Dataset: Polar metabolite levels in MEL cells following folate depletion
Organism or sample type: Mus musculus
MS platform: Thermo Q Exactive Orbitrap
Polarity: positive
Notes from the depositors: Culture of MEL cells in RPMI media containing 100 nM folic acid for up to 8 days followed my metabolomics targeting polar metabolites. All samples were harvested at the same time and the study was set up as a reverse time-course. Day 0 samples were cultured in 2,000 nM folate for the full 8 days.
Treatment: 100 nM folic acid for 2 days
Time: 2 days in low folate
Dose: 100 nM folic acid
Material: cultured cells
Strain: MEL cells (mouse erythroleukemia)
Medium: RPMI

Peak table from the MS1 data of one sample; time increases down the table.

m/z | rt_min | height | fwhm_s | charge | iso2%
175.053 | 6.37 | 9.0e4 | 34 | - | -
428.083 | 6.37 | 9.5e4 | 7 | - | -
199.107 | 6.39 | 6.0e5 | 20 | - | -
104.053 | 6.39 | 4.1e5 | 20 | - | -
148.043 | 6.39 | 2.8e5 | 22 | - | -
159.092 | 6.41 | 1.5e5 | 23 | - | -
227.079 | 6.41 | 6.9e4 | 11 | - | -
235.092 | 6.44 | 2.7e5 | 57 | - | -
264.155 | 6.44 | 1.9e5 | 39 | - | -
151.058 | 6.44 | 1.3e5 | 17 | - | -
150.053 | 6.44 | 1.1e5 | 6 | - | -
344.315 | 6.44 | 7.5e4 | 61 | - | -
243.053 | 6.44 | 6.8e4 | 10 | - | -
152.054 | 6.46 | 8.7e5 | 23 | 1 | 20
155.069 | 6.46 | 6.7e5 | 22 | - | -
158.068 | 6.46 | 6.1e5 | 22 | - | -
109.063 | 6.46 | 2.8e5 | 22 | - | -
182.190 | 6.46 | 2.2e5 | 29 | - | -
157.071 | 6.46 | 1.5e5 | 22 | - | -
283.123 | 6.46 | 1.4e5 | 21 | - | -
150.065 | 6.46 | 1.3e5 | 16 | - | -
353.191 | 6.46 | 1.2e5 | 16 | 1 | -
156.079 | 6.46 | 8.7e4 | 10 | - | -
158.117 | 6.46 | 7.7e4 | 61 | - | -
190.034 | 6.46 | 7.1e4 | 45 | - | -
362.119 | 6.46 | 6.9e4 | 11 | - | -
241.079 | 6.49 | 1.2e5 | 32 | - | -
426.186 | 6.49 | 1.4e5 | 13 | - | -
232.092 | 6.51 | 8.8e4 | 16 | - | -
377.161 | 6.51 | 2.5e5 | 13 | - | -
371.147 | 6.53 | 3.5e5 | 13 | - | -
415.042 | 6.53 | 2.3e5 | 258 | - | -
162.998 | 6.53 | 1.1e5 | 74 | - | -
260.053 | 6.56 | 6.5e5 | 16 | - | -
138.055 | 6.56 | 6.3e5 | 22 | - | -
365.172 | 6.56 | 4.2e5 | 16 | 1 | -
126.055 | 6.56 | 2.2e5 | 26 | - | -
325.160 | 6.56 | 2.2e5 | 16 | 1 | -
120.065 | 6.56 | 2.0e5 | 32 | - | -
187.079 | 6.56 | 1.8e5 | 20 | - | -
168.065 | 6.56 | 1.8e5 | 22 | - | -
102.055 | 6.56 | 1.7e5 | 33 | - | -
201.087 | 6.56 | 7.8e4 | 29 | - | -
328.222 | 6.56 | 7.1e4 | 32 | - | -
383.399 | 6.58 | 6.3e5 | 61 | - | -
144.065 | 6.58 | 5.0e5 | 20 | - | -
269.159 | 6.58 | 8.9e4 | 13 | - | -
364.176 | 6.58 | 8.8e4 | 14 | - | -
372.131 | 6.58 | 7.3e4 | 17 | - | -
155.107 | 6.58 | 7.0e4 | 53 | - | -
293.151 | 6.61 | 3.1e5 | 17 | - | -
245.082 | 6.61 | 2.3e5 | 17 | - | -
248.093 | 6.61 | 1.8e5 | 17 | - | -
244.092 | 6.61 | 1.3e5 | 17 | - | -
230.083 | 6.61 | 1.2e5 | 19 | - | -
245.160 | 6.61 | 1.1e5 | 14 | - | -
348.052 | 6.61 | 1.1e5 | 16 | - | -
292.154 | 6.61 | 9.1e4 | 16 | - | -
123.040 | 6.61 | 8.6e4 | 45 | - | -
370.132 | 6.61 | 1.5e5 | 18 | - | -
326.070 | 6.61 | 1.1e5 | 17 | - | -
465.168 | 6.63 | 1.2e5 | 11 | 1 | 55
139.018 | 6.63 | 9.4e4 | 84 | - | -
160.152 | 6.63 | 7.9e4 | 45 | - | -
142.123 | 6.63 | 7.4e4 | 34 | - | -
371.128 | 6.68 | 6.0e5 | 16 | - | -
246.094 | 6.68 | 5.7e5 | 16 | 1 | -
310.196 | 6.68 | 1.2e5 | 17 | - | -
262.068 | 6.68 | 7.3e4 | 13 | - | -
118.122 | 6.70 | 9.6e4 | 39 | - | -
90.091 | 6.78 | 1.5e5 | 20 | - | -
384.403 | 6.80 | 1.7e5 | 63 | - | -
286.105 | 6.80 | 9.4e4 | 16 | - | -
166.107 | 6.82 | 2.5e5 | 17 | - | -
185.184 | 6.82 | 1.6e5 | 81 | - | -
159.149 | 6.85 | 5.6e5 | 342 | - | -
178.122 | 6.85 | 2.4e5 | 25 | - | -
197.114 | 6.85 | 1.1e5 | 13 | - | -
73.076 | 6.85 | 8.0e4 | 43 | - | -
157.170 | 6.85 | 7.9e4 | 59 | - | -
189.179 | 6.87 | 1.6e5 | 158 | - | -
229.154 | 6.87 | 1.1e5 | 40 | - | -
190.012 | 6.90 | 1.9e5 | 17 | - | -
429.245 | 6.92 | 1.9e5 | 23 | 1 | -
217.191 | 6.92 | 1.5e5 | 72 | - | -
87.092 | 6.95 | 9.5e4 | 81 | - | -
156.149 | 6.97 | 2.7e5 | 305 | - | -
203.139 | 6.97 | 1.3e5 | 19 | - | -
168.077 | 6.99 | 2.1e5 | 18 | - | -
129.102 | 6.99 | 1.4e5 | 19 | - | -
286.661 | 7.00 | 1.2e5 | 12 | - | -
158.154 | 7.02 | 7.1e5 | 22 | 1 | -
177.088 | 7.02 | 1.3e5 | 18 | - | -
158.165 | 7.06 | 7.6e5 | 350 | - | -
237.108 | 7.06 | 4.9e5 | 51 | - | -
128.953 | 7.06 | 1.3e5 | 37 | - | -
117.139 | 7.06 | 1.2e5 | 47 | - | -
198.087 | 7.06 | 1.1e5 | 14 | - | -
245.149 | 7.06 | 9.1e4 | 30 | - | -
245.222 | 7.06 | 8.7e4 | 73 | - | -
257.074 | 7.08 | 3.3e5 | 14 | - | -
280.150 | 7.08 | 2.1e5 | 13 | - | -
264.155 | 7.10 | 3.1e5 | 10 | 1 | -
149.013 | 7.10 | 2.8e5 | 55 | - | -
124.024 | 7.10 | 2.6e5 | 27 | - | -
89.107 | 7.10 | 2.5e5 | 157 | - | -
158.012 | 7.10 | 1.7e5 | 28 | - | -
151.012 | 7.10 | 1.3e5 | 68 | - | -
145.170 | 7.10 | 8.7e4 | 38 | - | -
165.051 | 7.13 | 5.9e5 | 32 | 1 | 15
214.032 | 7.13 | 3.5e5 | 41 | - | -
146.165 | 7.13 | 3.0e5 | 26 | - | -
98.975 | 7.13 | 2.4e5 | 28 | - | -
273.048 | 7.13 | 2.0e5 | 14 | - | -
241.079 | 7.13 | 1.4e5 | 13 | - | -
230.006 | 7.13 | 1.3e5 | 33 | - | -
142.035 | 7.13 | 1.3e5 | 28 | - | -
315.172 | 7.13 | 9.5e4 | 8 | 1 | -
307.122 | 7.15 | 2.3e5 | 12 | 1 | -
233.914 | 7.17 | 2.8e5 | 27 | - | -
371.192 | 7.17 | 2.1e5 | 10 | 1 | -
230.186 | 7.17 | 1.8e5 | 11 | - | -
174.014 | 7.17 | 1.3e5 | 9 | - | -
263.146 | 7.17 | 1.3e5 | 16 | - | -
240.207 | 7.17 | 9.5e4 | 14 | - | -
136.022 | 7.17 | 7.9e4 | 45 | - | -
269.044 | 7.17 | 7.6e4 | 7 | - | -
367.197 | 7.19 | 1.4e5 | 10 | - | -
248.112 | 7.21 | 5.4e5 | 14 | - | -
227.064 | 7.21 | 5.2e5 | 9 | - | -
234.145 | 7.21 | 3.3e5 | 7 | - | -
327.166 | 7.21 | 2.9e5 | 8 | - | -
253.129 | 7.21 | 1.4e5 | 9 | - | -
219.080 | 7.21 | 1.3e5 | 12 | - | -
364.125 | 7.21 | 1.2e5 | 8 | - | -
141.066 | 7.21 | 1.2e5 | 11 | - | -
396.087 | 7.21 | 8.7e4 | 9 | - | -
374.105 | 7.23 | 5.9e5 | 7 | 1 | 13
288.203 | 7.23 | 1.7e5 | 13 | - | -
390.079 | 7.23 | 9.3e4 | 8 | - | -
334.113 | 7.25 | 7.3e5 | 7 | 1 | -
250.139 | 7.25 | 6.5e5 | 7 | - | -
397.181 | 7.25 | 5.6e5 | 6 | 1 | -
316.102 | 7.25 | 5.2e5 | 8 | 1 | -
188.055 | 7.25 | 5.1e5 | 11 | - | -
261.144 | 7.25 | 4.9e5 | 7 | 1 | -
176.038 | 7.25 | 4.6e5 | 9 | - | -
320.145 | 7.25 | 4.1e5 | 6 | - | -
304.150 | 7.25 | 3.8e5 | 5 | - | -
311.087 | 7.25 | 3.5e5 | 7 | - | -
212.212 | 7.25 | 3.0e5 | 59 | - | -
148.060 | 7.25 | 3.0e5 | 14 | - | -
357.176 | 7.25 | 2.7e5 | 8 | - | -
307.149 | 7.25 | 2.3e5 | 8 | - | -
186.196 | 7.25 | 2.1e5 | 49 | - | -
170.092 | 7.25 | 2.0e5 | 14 | - | -
341.182 | 7.25 | 1.9e5 | 8 | - | -
148.097 | 7.25 | 1.9e5 | 11 | - | -
158.027 | 7.25 | 1.8e5 | 9 | - | -
314.123 | 7.25 | 1.8e5 | 6 | - | -
161.092 | 7.25 | 1.4e5 | 9 | - | -
150.112 | 7.25 | 1.3e5 | 56 | - | -
346.054 | 7.25 | 1.3e5 | 8 | - | -
201.087 | 7.25 | 1.2e5 | 11 | - | -
188.092 | 7.25 | 1.1e5 | 14 | - | -
284.074 | 7.25 | 1.1e5 | 8 | - | -
146.081 | 7.25 | 9.5e4 | 11 | - | -
331.161 | 7.25 | 9.4e4 | 7 | - | -
312.120 | 7.25 | 9.3e4 | 8 | - | -
582.272 | 7.25 | 8.4e4 | 21 | - | -
576.410 | 7.25 | 8.4e4 | 23 | - | -
424.363 | 7.25 | 8.0e4 | 9 | - | -
326.071 | 7.25 | 7.5e4 | 7 | - | -
346.258 | 7.25 | 7.4e4 | 7 | - | -
358.222 | 7.25 | 7.3e4 | 11 | - | -
305.171 | 7.25 | 7.1e4 | 7 | - | -
467.187 | 7.27 | 3.7e5 | 7 | 1 | -
244.094 | 7.29 | 7.1e5 | 14 | - | -
282.083 | 7.29 | 3.5e5 | 8 | - | -
123.097 | 7.29 | 3.1e5 | 9 | - | -
235.913 | 7.29 | 2.5e5 | 25 | - | -
377.155 | 7.29 | 2.0e5 | 8 | - | -
209.077 | 7.29 | 1.9e5 | 14 | - | -
392.118 | 7.29 | 1.8e5 | 6 | - | -
310.176 | 7.29 | 1.4e5 | 11 | - | -
227.114 | 7.29 | 1.4e5 | 9 | - | -
260.196 | 7.29 | 1.2e5 | 10 | - | -
146.027 | 7.29 | 1.1e5 | 11 | - | -
282.221 | 7.29 | 8.5e4 | 7 | - | -
288.180 | 7.29 | 7.6e4 | 7 | - | -
304.299 | 7.29 | 7.1e4 | 7 | - | -
111.092 | 7.33 | 8.7e5 | 110 | - | -
175.071 | 7.33 | 7.5e5 | 11 | - | -
154.044 | 7.33 | 5.1e5 | 127 | - | -
141.139 | 7.33 | 4.8e5 | 346 | - | -
786.598 | 7.33 | 4.0e5 | 34 | - | -
158.045 | 7.33 | 3.1e5 | 9 | - | -
298.096 | 7.33 | 1.5e5 | 9 | - | -
252.144 | 7.33 | 1.1e5 | 8 | - | -
334.161 | 7.33 | 1.1e5 | 7 | - | -
